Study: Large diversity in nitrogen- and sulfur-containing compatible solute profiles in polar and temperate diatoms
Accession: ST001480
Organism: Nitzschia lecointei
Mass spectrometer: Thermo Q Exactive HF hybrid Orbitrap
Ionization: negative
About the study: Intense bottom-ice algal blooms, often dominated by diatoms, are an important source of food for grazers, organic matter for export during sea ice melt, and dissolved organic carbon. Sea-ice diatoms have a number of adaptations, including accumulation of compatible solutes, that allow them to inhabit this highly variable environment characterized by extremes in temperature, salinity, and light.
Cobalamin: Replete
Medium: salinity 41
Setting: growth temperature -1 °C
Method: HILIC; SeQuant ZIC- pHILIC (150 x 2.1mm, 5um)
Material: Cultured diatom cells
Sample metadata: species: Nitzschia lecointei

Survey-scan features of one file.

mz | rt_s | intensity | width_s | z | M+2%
331.046 | 682 | 1.2e5 | 8 | - | -
315.082 | 683 | 6.8e5 | 12 | - | -
174.040 | 683 | 4.7e5 | 10 | - | -
60.957 | 683 | 2.5e5 | 15 | - | -
202.003 | 683 | 1.6e5 | 14 | - | -
293.099 | 683 | 1.5e5 | 4 | - | -
343.995 | 684 | 5.4e5 | 12 | - | -
315.069 | 684 | 3.7e5 | 11 | - | -
135.944 | 684 | 1.9e5 | 129 | - | -
168.027 | 686 | 7.1e5 | 18 | - | -
186.025 | 686 | 3.6e5 | 18 | - | -
147.042 | 687 | 2.7e5 | 10 | - | -
100.039 | 687 | 1.6e5 | 18 | - | -
91.021 | 687 | 1.3e5 | 21 | - | -
476.085 | 687 | 1.2e5 | 8 | - | -
60.869 | 688 | 6.3e5 | 47 | - | -
488.163 | 688 | 2.9e5 | 9 | - | -
115.039 | 688 | 1.5e5 | 8 | - | -
112.998 | 688 | 1.1e5 | 13 | - | -
121.051 | 689 | 5.1e5 | 4 | - | -
136.051 | 689 | 5.1e5 | 10 | - | -
122.035 | 689 | 4.9e5 | 5 | - | -
133.051 | 689 | 4.8e5 | 5 | - | -
171.067 | 689 | 4.3e5 | 15 | - | -
66.009 | 689 | 4.0e5 | 6 | - | -
175.062 | 689 | 3.2e5 | 9 | - | -
111.055 | 689 | 3.2e5 | 14 | - | -
61.027 | 689 | 2.9e5 | 21 | - | -
162.067 | 689 | 2.6e5 | 5 | - | -
111.019 | 689 | 2.5e5 | 6 | - | -
138.066 | 689 | 2.4e5 | 9 | - | -
189.078 | 689 | 2.2e5 | 5 | - | -
108.019 | 689 | 2.2e5 | 9 | - | -
177.078 | 689 | 1.9e5 | 15 | - | -
146.071 | 689 | 1.8e5 | 9 | - | -
97.040 | 689 | 1.8e5 | 13 | - | -
137.035 | 689 | 1.5e5 | 27 | - | -
190.073 | 689 | 1.4e5 | 13 | - | -
187.062 | 689 | 1.3e5 | 17 | - | -
144.056 | 689 | 1.2e5 | 16 | - | -
164.011 | 689 | 7.0e5 | 13 | - | -
96.969 | 689 | 3.0e5 | 18 | - | -
60.973 | 689 | 1.5e5 | 23 | - | -
163.039 | 689 | 1.5e5 | 12 | - | -
313.053 | 690 | 2.6e5 | 15 | - | -
660.253 | 690 | 1.7e5 | 10 | - | -
124.051 | 691 | 2.6e5 | 9 | - | -
157.011 | 691 | 1.2e5 | 8 | - | -
152.995 | 692 | 6.6e5 | 11 | - | -
428.110 | 692 | 4.6e5 | 9 | - | -
125.000 | 692 | 2.9e5 | 12 | - | -
167.011 | 692 | 2.0e5 | 8 | - | -
513.198 | 692 | 1.5e5 | 8 | - | -
181.027 | 693 | 4.3e5 | 12 | - | -
164.513 | 693 | 1.1e5 | 8 | - | -
341.110 | 693 | 9.4e4 | 7 | - | -
241.072 | 694 | 2.5e5 | 12 | - | -
173.046 | 695 | 9.4e4 | 14 | - | -
192.988 | 696 | 3.0e5 | 15 | - | -
96.008 | 696 | 1.9e5 | 34 | - | -
237.002 | 697 | 2.0e5 | 14 | - | -
60.979 | 698 | 2.9e5 | 34 | - | -
471.152 | 698 | 1.7e5 | 9 | - | -
61.010 | 698 | 1.5e5 | 23 | - | -
87.019 | 698 | 9.4e4 | 7 | - | -
662.103 | 698 | 2.4e5 | 6 | - | -
98.966 | 698 | 9.8e4 | 9 | - | -
389.134 | 699 | 4.3e5 | 10 | - | -
337.907 | 699 | 3.3e5 | 22 | - | -
215.052 | 699 | 2.2e5 | 11 | - | -
98.024 | 700 | 4.8e5 | 227 | - | -
61.027 | 700 | 2.8e5 | 9 | - | -
64.000 | 700 | 1.9e5 | 8 | - | -
301.066 | 700 | 1.3e5 | 6 | - | -
148.051 | 701 | 2.4e5 | 5 | - | -
124.051 | 701 | 2.1e5 | 4 | - | -
165.040 | 701 | 1.1e5 | 11 | - | -
61.017 | 702 | 5.0e5 | 7 | - | -
207.051 | 702 | 1.6e5 | 21 | - | -
116.933 | 702 | 1.1e5 | 14 | - | -
205.072 | 703 | 4.1e5 | 9 | - | -
114.019 | 703 | 3.7e5 | 19 | - | -
60.957 | 703 | 2.8e5 | 14 | - | -
115.003 | 704 | 3.8e5 | 15 | - | -
287.050 | 705 | 3.3e5 | 15 | - | -
141.001 | 705 | 1.3e5 | 44 | - | -
287.037 | 706 | 1.1e5 | 6 | - | -
474.147 | 707 | 3.1e5 | 19 | - | -
61.005 | 707 | 2.9e5 | 25 | - | -
76.990 | 707 | 1.3e5 | 8 | - | -
157.012 | 707 | 1.2e5 | 10 | - | -
61.027 | 707 | 3.3e5 | 33 | - | -
137.035 | 707 | 1.3e5 | 8 | - | -
77.053 | 708 | 6.1e5 | 10 | - | -
154.011 | 708 | 3.8e5 | 12 | - | -
181.014 | 710 | 2.4e5 | 8 | - | -
89.023 | 710 | 1.8e5 | 49 | - | -
171.012 | 710 | 1.4e5 | 10 | - | -
170.009 | 710 | 1.3e5 | 13 | - | -
99.008 | 710 | 1.2e5 | 10 | - | -
187.987 | 710 | 1.1e5 | 11 | - | -
68.013 | 711 | 6.5e5 | 6 | - | -
73.028 | 711 | 2.9e5 | 18 | - | -
114.935 | 711 | 2.3e5 | 63 | - | -
111.055 | 711 | 2.2e5 | 16 | - | -
143.107 | 711 | 1.1e5 | 14 | - | -
419.144 | 712 | 2.1e5 | 11 | - | -
195.030 | 712 | 1.6e5 | 5 | - | -
227.457 | 714 | 2.0e5 | 38 | - | -
64.000 | 714 | 1.6e5 | 6 | - | -
103.003 | 714 | 9.7e4 | 4 | - | -
96.984 | 714 | 9.5e4 | 10 | - | -
213.074 | 716 | 2.0e5 | 17 | - | -
341.109 | 716 | 1.7e5 | 24 | - | -
91.021 | 716 | 1.1e5 | 10 | - | -
116.933 | 716 | 1.0e5 | 6 | - | -
113.023 | 717 | 2.1e5 | 30 | - | -
339.905 | 717 | 1.2e5 | 30 | - | -
440.110 | 719 | 2.8e5 | 9 | - | -
60.979 | 719 | 2.6e5 | 18 | - | -
404.105 | 720 | 1.8e5 | 16 | - | -
148.952 | 720 | 1.2e5 | 9 | - | -
164.035 | 720 | 9.5e4 | 7 | - | -
122.035 | 720 | 3.4e5 | 7 | - | -
144.056 | 720 | 1.2e5 | 19 | - | -
173.083 | 720 | 1.2e5 | 19 | - | -
174.088 | 720 | 1.0e5 | 10 | - | -
171.067 | 721 | 3.9e5 | 10 | - | -
162.067 | 721 | 2.2e5 | 8 | - | -
90.009 | 721 | 2.0e5 | 7 | - | -
97.040 | 721 | 1.9e5 | 17 | - | -
198.078 | 721 | 1.8e5 | 6 | - | -
189.078 | 721 | 1.6e5 | 11 | - | -
121.040 | 721 | 1.6e5 | 12 | - | -
149.046 | 721 | 1.4e5 | 10 | - | -
177.078 | 721 | 1.4e5 | 19 | - | -
131.082 | 721 | 1.2e5 | 8 | - | -
96.056 | 721 | 9.6e4 | 13 | - | -
284.137 | 721 | 7.8e4 | 6 | - | -
146.024 | 723 | 1.4e5 | 7 | - | -
154.947 | 724 | 1.9e5 | 31 | - | -
165.040 | 724 | 9.1e4 | 7 | - | -
125.899 | 724 | 7.5e4 | 10 | - | -
172.957 | 725 | 4.6e5 | 53 | - | -
61.003 | 725 | 3.1e5 | 20 | - | -
389.079 | 725 | 2.0e5 | 14 | - | -
216.089 | 725 | 1.3e5 | 11 | - | -
99.019 | 726 | 2.1e5 | 12 | - | -
96.008 | 726 | 1.9e5 | 29 | - | -
60.974 | 726 | 1.6e5 | 10 | - | -
94.029 | 726 | 1.2e5 | 7 | - | -
61.017 | 727 | 7.1e5 | 20 | - | -
93.033 | 727 | 2.4e5 | 51 | - | -
121.028 | 728 | 6.4e5 | 12 | - | -
193.035 | 728 | 1.6e5 | 16 | - | -
76.990 | 728 | 1.2e5 | 14 | - | -
80.916 | 728 | 1.2e5 | 17 | - | -
173.046 | 729 | 8.3e4 | 9 | - | -
255.034 | 730 | 1.4e5 | 12 | - | -
93.008 | 730 | 1.2e5 | 13 | - | -
256.068 | 731 | 3.9e5 | 12 | - | -
60.979 | 731 | 2.6e5 | 21 | - | -
647.206 | 731 | 2.0e5 | 11 | - | -
215.054 | 731 | 1.7e5 | 14 | - | -
171.012 | 731 | 1.6e5 | 39 | - | -
75.993 | 731 | 1.3e5 | 5 | - | -
116.934 | 731 | 1.1e5 | 11 | - | -
235.028 | 731 | 8.9e4 | 6 | - | -
88.003 | 731 | 8.4e4 | 11 | - | -
229.048 | 732 | 6.2e5 | 11 | - | -
91.021 | 732 | 9.3e4 | 7 | - | -
233.052 | 733 | 3.9e5 | 11 | - | -
387.151 | 733 | 3.0e5 | 11 | - | -
231.045 | 733 | 1.9e5 | 12 | - | -
297.046 | 733 | 1.6e5 | 12 | - | -
87.019 | 733 | 1.4e5 | 36 | - | -
165.040 | 733 | 1.1e5 | 8 | - | -
116.928 | 734 | 6.8e5 | 36 | - | -
134.071 | 734 | 1.5e5 | 12 | - | -
100.039 | 734 | 1.4e5 | 12 | - | -
139.039 | 734 | 1.4e5 | 14 | - | -
60.869 | 735 | 5.6e5 | 17 | - | -
399.047 | 735 | 3.0e5 | 9 | - | -
68.013 | 736 | 5.5e5 | 7 | - | -
149.046 | 736 | 1.2e5 | 6 | - | -
85.028 | 737 | 1.4e5 | 12 | - | -
163.024 | 739 | 1.4e5 | 13 | - | -
504.166 | 739 | 1.4e5 | 14 | - | -
78.958 | 740 | 1.4e5 | 21 | - | -
168.043 | 741 | 4.9e5 | 21 | - | -
72.008 | 741 | 1.3e5 | 9 | - | -
103.003 | 742 | 2.3e5 | 18 | - | -
131.035 | 743 | 7.3e5 | 10 | - | -
130.040 | 743 | 6.2e5 | 7 | - | -
118.040 | 743 | 5.3e5 | 8 | - | -
90.009 | 743 | 3.1e5 | 10 | - | -
144.056 | 743 | 2.7e5 | 7 | - | -
160.051 | 743 | 2.0e5 | 7 | - | -
173.083 | 743 | 2.0e5 | 26 | - | -
161.046 | 743 | 1.8e5 | 6 | - | -
